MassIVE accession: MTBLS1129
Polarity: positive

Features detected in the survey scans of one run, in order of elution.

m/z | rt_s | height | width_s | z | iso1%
143.958 | 443 | 6.5e3 | 27 | - | -
428.334 | 443 | 5.6e3 | 4 | 1 | 32
361.234 | 444 | 1.2e4 | 18 | 1 | 25
184.986 | 444 | 7.8e3 | 18 | - | -
217.107 | 444 | 6.1e3 | 3 | - | -
99.513 | 444 | 8.5e3 | 21 | - | -
217.104 | 444 | 7.3e3 | 13 | - | -
142.980 | 444 | 5.6e3 | 7 | - | -
751.394 | 444 | 5.6e3 | 3 | - | -
225.911 | 444 | 5.3e3 | 15 | - | -
496.339 | 445 | 9.0e3 | 6 | - | -
492.571 | 445 | 3.7e4 | 4 | 1 | 8
338.339 | 445 | 7.2e3 | 6 | - | -
487.248 | 445 | 6.6e3 | 5 | - | -
492.744 | 445 | 5.3e3 | 3 | - | -
308.189 | 446 | 1.3e4 | 3 | - | -
369.184 | 446 | 1.3e4 | 4 | 1 | 24
530.295 | 446 | 8.0e3 | 4 | 1 | 25
320.330 | 446 | 8.0e3 | 4 | 1 | 26
553.331 | 446 | 6.3e3 | 9 | - | -
560.372 | 446 | 2.1e4 | 3 | 1 | 26
516.343 | 446 | 1.4e4 | 5 | 1 | 20
369.189 | 446 | 1.3e4 | 3 | - | -
539.388 | 446 | 1.1e4 | 3 | - | -
326.162 | 446 | 1.0e4 | 3 | - | -
333.237 | 446 | 6.7e3 | 2 | - | -
534.391 | 446 | 1.9e4 | 4 | 1 | 31
556.372 | 447 | 5.2e3 | 4 | 1 | 31
558.389 | 447 | 4.2e4 | 3 | 1 | 31
435.179 | 447 | 6.5e3 | 4 | 1 | 30
389.178 | 447 | 5.6e3 | 3 | - | -
834.599 | 447 | 5.5e3 | 7 | - | -
351.218 | 448 | 1.8e4 | 3 | 1 | 31
293.226 | 448 | 1.3e4 | 3 | 1 | 23
329.573 | 448 | 8.9e3 | 2 | - | -
383.166 | 448 | 8.9e3 | 3 | 1 | 26
540.340 | 448 | 8.0e3 | 5 | 1 | 20
582.381 | 448 | 6.1e3 | 2 | - | -
782.851 | 448 | 5.7e3 | 3 | - | -
269.224 | 448 | 6.2e3 | 4 | - | -
766.550 | 448 | 5.4e3 | 7 | - | -
562.422 | 449 | 2.6e4 | 4 | 1 | 29
502.326 | 449 | 9.6e3 | 4 | 1 | 23
287.239 | 449 | 5.8e3 | 2 | - | -
125.084 | 450 | 9.7e3 | 24 | - | -
325.273 | 450 | 9.7e3 | 3 | 1 | 18
679.420 | 450 | 7.1e3 | 3 | 1 | 42
491.273 | 450 | 6.1e3 | 4 | - | -
251.237 | 450 | 6.0e3 | 3 | - | -
217.107 | 450 | 6.8e3 | 6 | - | -
733.562 | 450 | 5.6e3 | 2 | - | -
338.343 | 450 | 1.4e4 | 2 | - | -
310.310 | 450 | 8.5e3 | 5 | - | -
343.286 | 451 | 2.5e4 | 11 | 1 | 12
149.082 | 451 | 5.3e3 | 10 | - | -
256.263 | 451 | 2.3e4 | 4 | 1 | 17
427.289 | 451 | 1.1e4 | 1 | - | -
381.298 | 452 | 2.1e4 | 3 | 1 | 24
403.282 | 452 | 1.2e4 | 4 | - | -
311.151 | 452 | 3.7e4 | 3 | 1 | 22
238.222 | 452 | 3.1e4 | 4 | - | -
255.232 | 452 | 2.3e4 | 3 | - | -
334.204 | 452 | 1.5e4 | 3 | 1 | 20
318.227 | 452 | 1.3e4 | 3 | 1 | 28
299.194 | 452 | 7.3e3 | 2 | - | -
309.147 | 452 | 5.8e3 | 3 | - | -
352.177 | 452 | 3.8e4 | 3 | 1 | 24
293.178 | 452 | 1.2e4 | 3 | 1 | 17
234.040 | 453 | 9.1e3 | 17 | - | -
307.127 | 453 | 2.6e4 | 3 | - | -
742.504 | 453 | 2.6e4 | 2 | - | -
368.196 | 453 | 5.5e3 | 2 | - | -
719.910 | 454 | 2.0e4 | 2 | - | -
455.181 | 454 | 7.0e3 | 3 | - | -
741.403 | 454 | 3.7e4 | 3 | - | -
563.263 | 454 | 1.0e4 | 3 | - | -
633.518 | 454 | 8.2e3 | 4 | 1 | 40
757.374 | 454 | 6.4e3 | 3 | - | -
354.292 | 454 | 5.6e3 | 4 | - | -
484.472 | 454 | 5.3e3 | 3 | - | -
327.217 | 455 | 3.5e4 | 4 | 1 | 30
245.227 | 455 | 1.9e4 | 3 | - | -
669.416 | 455 | 1.9e4 | 6 | 1 | 46
605.547 | 455 | 1.5e4 | 4 | 1 | 38
510.315 | 455 | 1.3e4 | 11 | - | -
135.116 | 455 | 1.2e4 | 5 | - | -
414.298 | 455 | 9.7e3 | 3 | 1 | 35
289.247 | 455 | 9.2e3 | 2 | - | -
603.533 | 455 | 9.1e3 | 5 | - | -
189.125 | 455 | 8.6e3 | 2 | - | -
510.448 | 455 | 8.5e3 | 4 | - | -
835.666 | 455 | 8.4e3 | 3 | - | -
378.297 | 455 | 7.7e3 | 9 | - | -
175.148 | 455 | 7.7e3 | 3 | - | -
793.542 | 455 | 7.4e3 | 5 | - | -
149.132 | 455 | 7.2e3 | 4 | - | -
499.337 | 455 | 6.3e3 | 3 | - | -
371.767 | 455 | 5.6e3 | 20 | - | -
552.329 | 455 | 2.8e4 | 16 | 1 | 30
207.138 | 455 | 2.7e4 | 3 | 1 | 14
687.388 | 455 | 2.0e4 | 4 | 1 | 37
259.206 | 455 | 1.9e4 | 4 | 1 | 20
421.270 | 455 | 1.8e4 | 34 | 1 | 28
725.825 | 455 | 1.7e4 | 3 | - | -
461.204 | 455 | 1.6e4 | 4 | - | -
733.379 | 455 | 1.6e4 | 3 | 1 | 43
217.158 | 455 | 1.5e4 | 3 | - | -
830.559 | 455 | 1.5e4 | 4 | - | -
223.170 | 455 | 1.3e4 | 3 | - | -
128.062 | 455 | 1.3e4 | 3 | - | -
115.054 | 455 | 1.2e4 | 3 | - | -
249.185 | 455 | 1.2e4 | 3 | - | -
417.199 | 455 | 1.1e4 | 4 | 1 | 24
131.085 | 455 | 1.1e4 | 3 | - | -
185.131 | 455 | 1.1e4 | 3 | - | -
171.116 | 455 | 1.0e4 | 3 | - | -
209.153 | 455 | 9.8e3 | 3 | - | -
193.122 | 455 | 9.1e3 | 3 | - | -
411.180 | 455 | 9.0e3 | 5 | 1 | 28
835.653 | 455 | 8.9e3 | 4 | - | -
191.180 | 455 | 8.8e3 | 4 | - | -
546.353 | 455 | 8.4e3 | 3 | - | -
346.272 | 455 | 7.9e3 | 3 | - | -
105.069 | 455 | 7.5e3 | 3 | - | -
145.100 | 455 | 7.3e3 | 3 | - | -
161.095 | 455 | 7.2e3 | 3 | - | -
609.485 | 455 | 7.1e3 | 2 | - | -
574.311 | 455 | 7.0e3 | 17 | - | -
119.085 | 455 | 6.8e3 | 3 | - | -
137.131 | 455 | 6.7e3 | 4 | - | -
133.101 | 455 | 6.7e3 | 2 | - | -
129.068 | 455 | 6.6e3 | 3 | - | -
117.069 | 455 | 6.2e3 | 3 | - | -
243.210 | 455 | 5.9e3 | 3 | - | -
213.164 | 455 | 5.8e3 | 3 | - | -
425.213 | 455 | 5.7e3 | 19 | - | -
858.588 | 455 | 5.5e3 | 4 | - | -
241.194 | 455 | 5.4e3 | 3 | - | -
157.101 | 455 | 5.2e3 | 3 | - | -
118.066 | 455 | 3.4e4 | 14 | - | -
245.224 | 455 | 1.8e4 | 4 | - | -
675.430 | 455 | 1.5e4 | 4 | 1 | 41
203.180 | 455 | 1.3e4 | 4 | - | -
805.551 | 455 | 1.3e4 | 4 | - | -
177.164 | 455 | 1.1e4 | 4 | - | -
121.101 | 455 | 9.5e3 | 4 | - | -
740.553 | 455 | 9.3e3 | 3 | - | -
778.535 | 455 | 8.2e3 | 4 | 1 | 31
755.374 | 455 | 7.9e3 | 4 | - | -
91.054 | 455 | 7.8e3 | 4 | - | -
767.571 | 455 | 7.6e3 | 3 | - | -
167.107 | 455 | 7.1e3 | 4 | - | -
151.148 | 455 | 7.0e3 | 3 | - | -
271.282 | 455 | 6.8e3 | 3 | - | -
729.584 | 455 | 5.8e3 | 4 | - | -
173.131 | 455 | 5.8e3 | 3 | - | -
485.184 | 455 | 5.4e3 | 5 | - | -
359.166 | 456 | 2.7e4 | 4 | 1 | 18
627.531 | 456 | 9.3e3 | 16 | 1 | 45
365.172 | 456 | 9.2e3 | 1 | - | -
147.116 | 456 | 8.3e3 | 3 | - | -
813.684 | 456 | 6.9e3 | 4 | - | -
763.608 | 456 | 6.1e3 | 10 | - | -
795.591 | 456 | 5.4e3 | 4 | - | -
502.327 | 456 | 2.6e4 | 4 | 1 | 23
703.841 | 456 | 1.0e4 | 5 | - | -
261.130 | 456 | 7.4e3 | 15 | - | -
482.358 | 456 | 1.1e4 | 4 | - | -
282.281 | 457 | 3.7e4 | 4 | 1 | 19
733.554 | 457 | 1.0e4 | 11 | - | -
428.324 | 457 | 5.5e3 | 6 | - | -
425.287 | 457 | 1.5e4 | 4 | 1 | 21
544.374 | 457 | 8.7e3 | 5 | 1 | 39
237.219 | 458 | 3.4e4 | 3 | - | -
123.091 | 458 | 6.0e3 | 21 | - | -
546.484 | 458 | 6.4e3 | 3 | - | -
387.182 | 459 | 3.8e4 | 3 | 1 | 22
369.209 | 459 | 2.8e4 | 2 | 1 | 19
385.181 | 459 | 7.9e3 | 3 | - | -
331.590 | 459 | 5.6e3 | 1 | - | -
174.128 | 459 | 5.4e3 | 3 | - | -
353.232 | 459 | 5.2e3 | 2 | - | -
295.241 | 459 | 6.0e3 | 3 | - | -
524.407 | 460 | 9.2e3 | 4 | - | -
734.566 | 460 | 2.2e4 | 11 | - | -
603.533 | 460 | 8.3e3 | 14 | 1 | 49
417.237 | 460 | 7.6e3 | 7 | - | -
834.598 | 460 | 3.5e4 | 4 | - | -
343.286 | 460 | 2.8e4 | 5 | 2 | 42
741.536 | 460 | 2.1e4 | 5 | - | -
574.382 | 460 | 1.9e4 | 3 | 1 | 29
546.384 | 460 | 1.6e4 | 3 | - | -
610.417 | 460 | 1.2e4 | 3 | - | -
588.438 | 460 | 1.1e4 | 4 | 1 | 38
437.193 | 460 | 1.1e4 | 7 | - | -
261.130 | 460 | 8.1e3 | 14 | - | -
689.402 | 460 | 6.3e3 | 5 | - | -
319.192 | 461 | 3.7e4 | 3 | 1 | 18
723.493 | 461 | 2.8e4 | 4 | - | -
830.559 | 461 | 2.6e4 | 4 | 1 | 28
